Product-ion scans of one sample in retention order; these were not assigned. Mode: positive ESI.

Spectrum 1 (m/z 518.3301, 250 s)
(518.335, 10000);
(477.317, 532);
(454.276, 532);
(454.148, 585);
(443.180, 1170);
(392.189, 545);
(391.076, 811);
(371.233, 558);
(370.202, 612);
(349.178, 572);
(338.106, 745);
(337.106, 585);
(325.025, 638);
(313.206, 439);
(307.157, 705);
(301.934, 479);
(285.132, 878);
(235.178, 692);
(229.071, 518);
(217.080, 532);
(196.025, 745);
(155.022, 864)

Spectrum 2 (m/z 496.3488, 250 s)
(496.348, 6699);
(494.319, 905);
(476.266, 1147);
(476.045, 1368);
(459.117, 805);
(436.292, 905);
(357.078, 925);
(337.115, 1046);
(337.099, 1026);
(321.025, 724);
(289.073, 745);
(261.112, 3240);
(261.085, 1670);
(259.067, 925);
(249.084, 805);
(222.999, 785);
(211.924, 785);
(199.085, 986);
(177.108, 845);
(171.150, 1086);
(170.152, 10000);
(170.099, 1187)

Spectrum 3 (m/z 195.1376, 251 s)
(195.135, 10000);
(177.126, 6919);
(159.124, 2576);
(149.133, 1465);
(137.143, 2930);
(121.061, 2273)

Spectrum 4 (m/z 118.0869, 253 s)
(118.088, 10000);
(118.060, 1410)

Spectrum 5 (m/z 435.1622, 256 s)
(433.233, 4302);
(433.180, 5188);
(377.127, 5694);
(377.092, 8102);
(365.134, 8227);
(358.248, 4682);
(345.086, 4177);
(317.102, 8737);
(299.115, 10000);
(273.139, 7216);
(259.071, 6455);
(257.320, 2404);
(257.212, 2912);
(238.049, 3543);
(236.127, 7086);
(233.083, 6835);
(219.060, 9365);
(163.072, 5188);
(105.032, 6075)

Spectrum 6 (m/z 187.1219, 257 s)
(187.121, 10000);
(181.118, 692);
(164.109, 708)

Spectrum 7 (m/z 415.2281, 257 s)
(413.069, 1279);
(397.058, 3954);
(373.146, 7908);
(311.079, 7559);
(302.223, 4071);
(257.070, 4420);
(248.252, 1861);
(239.056, 4189);
(227.134, 6513);
(227.107, 3723);
(209.114, 6748);
(191.027, 4538);
(189.107, 10000);
(174.123, 4538);
(171.106, 3723);
(143.106, 3838);
(125.096, 4651);
(115.047, 7445);
(107.088, 5118);
(97.102, 5349)

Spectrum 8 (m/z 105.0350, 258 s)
(105.095, 349);
(105.074, 2444);
(105.036, 10000);
(105.013, 2349)

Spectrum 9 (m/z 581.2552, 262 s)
(581.255, 10000);
(579.373, 817);
(579.340, 909);
(546.298, 1032);
(543.156, 709);
(522.239, 2280);
(521.237, 3928);
(521.137, 847);
(461.224, 3281);
(461.190, 1479);
(402.200, 878);
(402.099, 770);
(401.202, 1248);
(365.139, 817);
(357.183, 740);
(339.096, 925);
(267.147, 1526);
(266.036, 709);
(265.144, 801);
(265.123, 770);
(246.924, 817);
(173.144, 817)

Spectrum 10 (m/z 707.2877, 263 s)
(579.946, 943);
(433.087, 726);
(415.113, 788);
(410.068, 1237);
(367.145, 1515);
(366.135, 3044);
(366.070, 757);
(365.133, 10000);
(365.041, 1329);
(362.976, 1175);
(337.096, 819);
(322.228, 850);
(318.909, 850);
(318.071, 1020);
(317.182, 819);
(311.051, 804);
(285.071, 1005);
(283.081, 927);
(207.092, 773);
(179.122, 1020);
(163.075, 742);
(133.008, 788)

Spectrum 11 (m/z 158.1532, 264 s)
(158.153, 10000);
(140.961, 1958)

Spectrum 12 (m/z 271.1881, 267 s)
(271.191, 10000);
(269.212, 696);
(254.202, 1006);
(229.203, 812);
(207.136, 928);
(173.133, 928);
(165.152, 348);
(149.064, 1083);
(99.067, 1219)

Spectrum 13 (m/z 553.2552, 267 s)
(550.312, 1567);
(544.870, 920);
(529.092, 1294);
(515.171, 1045);
(439.361, 1343);
(371.247, 1045);
(365.133, 1343);
(337.106, 2289);
(318.902, 1642);
(315.130, 1393);
(293.201, 995);
(279.162, 920);
(273.088, 1020);
(264.105, 1343);
(257.100, 1318);
(255.010, 1144);
(252.908, 1070);
(249.110, 1094);
(207.145, 1965);
(197.042, 1268);
(149.058, 10000);
(105.032, 1070)

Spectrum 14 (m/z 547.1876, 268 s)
(544.306, 318);
(527.513, 351);
(525.147, 416);
(523.159, 408);
(487.156, 473);
(406.904, 538);
(402.136, 326);
(392.697, 400);
(367.105, 351);
(340.378, 424);
(338.105, 1378);
(337.104, 10000);
(337.059, 1493);
(337.025, 506);
(336.986, 383);
(321.927, 343);
(305.141, 636);
(293.152, 326);
(287.035, 432);
(234.090, 416);
(233.075, 1615);
(206.964, 318)

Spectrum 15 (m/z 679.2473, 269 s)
(521.256, 241);
(409.055, 185);
(381.163, 157);
(367.135, 210);
(367.106, 179);
(366.147, 1232);
(365.135, 10000);
(365.028, 176);
(363.189, 292);
(362.246, 210);
(354.052, 163);
(339.121, 188);
(338.102, 978);
(338.059, 160);
(337.105, 3850);
(337.027, 270);
(335.176, 220);
(326.170, 160);
(322.158, 163);
(227.855, 185);
(194.159, 220);
(191.046, 160)

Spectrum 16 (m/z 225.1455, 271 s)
(225.149, 10000);
(219.053, 1355);
(218.981, 1499);
(167.118, 1038);
(167.073, 547);
(127.118, 2277);
(125.090, 1182)

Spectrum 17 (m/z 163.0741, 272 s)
(163.076, 10000);
(105.038, 4851)

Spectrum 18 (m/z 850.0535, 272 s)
(850.047, 5327);
(809.007, 2391);
(808.952, 1802);
(808.879, 1895);
(808.008, 10000);
(807.961, 7358);
(807.848, 1973);
(675.989, 2142);
(675.933, 1490);
(543.913, 1102);
(535.151, 1041);
(497.179, 870);
(440.003, 885);
(431.950, 916);
(360.984, 978);
(359.945, 1382);
(319.948, 963);
(284.990, 978);
(252.823, 854);
(225.924, 916);
(223.125, 947);
(163.060, 1102)

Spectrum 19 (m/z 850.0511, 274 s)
(850.046, 4827);
(809.953, 799);
(808.995, 1885);
(808.830, 697);
(808.016, 10000);
(675.989, 666);
(675.951, 553);
(563.988, 779);
(547.304, 574);
(460.992, 768);
(452.969, 748);
(431.940, 584);
(411.946, 635);
(343.002, 564);
(339.940, 779);
(277.092, 522);
(248.915, 574);
(234.965, 564);
(221.956, 646);
(177.098, 717);
(160.087, 574);
(101.065, 656)

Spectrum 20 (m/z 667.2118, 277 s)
(665.328, 232);
(610.309, 177);
(579.089, 177);
(475.163, 208);
(456.151, 181);
(412.124, 246);
(371.170, 174);
(355.103, 454);
(355.063, 225);
(354.104, 2695);
(353.101, 10000);
(345.199, 181);
(339.170, 171);
(339.113, 399);
(338.111, 1560);
(338.051, 171);
(337.099, 3730);
(326.233, 246);
(300.936, 174);
(243.944, 212);
(196.979, 174);
(133.061, 249)

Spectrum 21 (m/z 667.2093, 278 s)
(650.406, 864);
(385.153, 666);
(365.116, 1403);
(355.191, 779);
(355.108, 991);
(354.100, 2408);
(354.072, 1600);
(353.100, 10000);
(338.108, 637);
(338.059, 637);
(337.106, 9561);
(331.116, 737);
(327.158, 737);
(323.129, 609);
(265.133, 609);
(233.073, 609);
(213.130, 623);
(188.156, 751);
(184.995, 906);
(176.103, 694);
(155.094, 779);
(121.029, 822)

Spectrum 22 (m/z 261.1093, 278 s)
(261.110, 10000);
(247.115, 723)

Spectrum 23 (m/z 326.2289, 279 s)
(326.227, 10000);
(324.231, 1230);
(289.093, 486);
(286.274, 1198);
(283.272, 1198);
(280.130, 1456);
(266.169, 1133);
(265.225, 1262);
(264.034, 1554);
(255.073, 1359);
(227.199, 2103);
(221.060, 971);
(213.180, 1619);
(205.056, 518);
(191.125, 1003)

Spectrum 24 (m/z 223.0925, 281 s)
(205.121, 1022);
(200.959, 1552);
(189.076, 1631);
(178.952, 629);
(178.045, 923);
(177.055, 10000);
(177.011, 1218);
(149.021, 3418);
(148.963, 688);
(121.038, 314)

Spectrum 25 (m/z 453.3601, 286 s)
(451.246, 1281);
(451.206, 1661);
(437.345, 3149);
(437.239, 1142);
(436.308, 7715);
(436.207, 969);
(395.188, 969);
(383.188, 1142);
(336.996, 2076);
(320.050, 1315);
(311.141, 1488);
(282.191, 1281);
(281.235, 1661);
(267.038, 1072);
(235.061, 900);
(234.082, 2111);
(233.075, 1592);
(199.186, 3667);
(198.187, 10000);
(183.007, 1488);
(170.975, 1142);
(105.029, 1558)

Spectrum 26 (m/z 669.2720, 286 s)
(669.281, 10000);
(635.321, 3105);
(489.370, 1805);
(448.263, 1841);
(405.251, 2021);
(389.196, 1949);
(365.111, 2383);
(353.263, 2852);
(353.073, 1913);
(338.113, 1949);
(337.116, 2671);
(333.032, 1769);
(299.051, 2166);
(269.153, 1660);
(213.065, 1660);
(207.119, 1660);
(205.028, 1733);
(194.104, 1913);
(191.035, 2274);
(163.082, 2058);
(133.089, 2418);
(91.046, 2600)

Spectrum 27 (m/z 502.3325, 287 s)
(502.334, 10000);
(467.106, 300);
(399.074, 212);
(390.903, 228);
(386.118, 342);
(370.192, 238);
(348.182, 275);
(317.032, 249);
(306.153, 202);
(293.157, 259);
(281.146, 233);
(274.156, 202);
(263.787, 228);
(262.130, 228);
(261.081, 212);
(251.047, 212);
(234.066, 275);
(233.080, 508);
(227.129, 269);
(201.114, 357);
(177.117, 223);
(173.129, 321)

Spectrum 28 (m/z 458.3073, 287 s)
(458.303, 10000);
(456.275, 1621);
(454.216, 1207);
(443.268, 2517);
(442.290, 1655);
(417.095, 1552);
(416.062, 2379);
(411.027, 1862);
(399.059, 1000);
(339.221, 1827);
(339.195, 1931);
(332.164, 966);
(324.022, 1035);
(306.020, 931);
(280.140, 1897);
(261.042, 1310);
(256.150, 2379);
(253.024, 1897);
(247.092, 1035);
(245.148, 2551);
(180.954, 586);
(145.094, 1793)

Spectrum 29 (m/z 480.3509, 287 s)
(480.354, 3835);
(446.168, 568);
(349.025, 753);
(345.067, 696);
(331.081, 795);
(280.965, 526);
(267.146, 980);
(263.149, 682);
(242.981, 582);
(242.184, 668);
(234.085, 767);
(233.087, 526);
(207.046, 540);
(200.196, 540);
(199.186, 895);
(199.165, 724);
(198.186, 10000);
(198.156, 3210);
(177.056, 540);
(169.093, 724);
(133.082, 554);
(91.061, 710)

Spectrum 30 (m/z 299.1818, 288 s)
(281.238, 4284);
(280.229, 3950);
(279.244, 4369);
(279.185, 3446);
(258.251, 5043);
(257.233, 10000);
(257.200, 6217);
(249.181, 3698);
(240.237, 5209);
(239.219, 4284);
(164.079, 4202)

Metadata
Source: Homo sapiens
MS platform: maXis
Preparation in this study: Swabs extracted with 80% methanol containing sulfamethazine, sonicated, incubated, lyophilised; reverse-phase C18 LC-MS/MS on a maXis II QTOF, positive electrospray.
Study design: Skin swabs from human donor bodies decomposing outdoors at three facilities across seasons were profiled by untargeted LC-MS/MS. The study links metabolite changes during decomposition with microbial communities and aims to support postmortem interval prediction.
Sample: treatment: decomposition of donor body outdoors; extract: 80% methanol; material: skin swab; clinical group: deceased; method: reverse phase C18, positive ESI, maXis II
Title: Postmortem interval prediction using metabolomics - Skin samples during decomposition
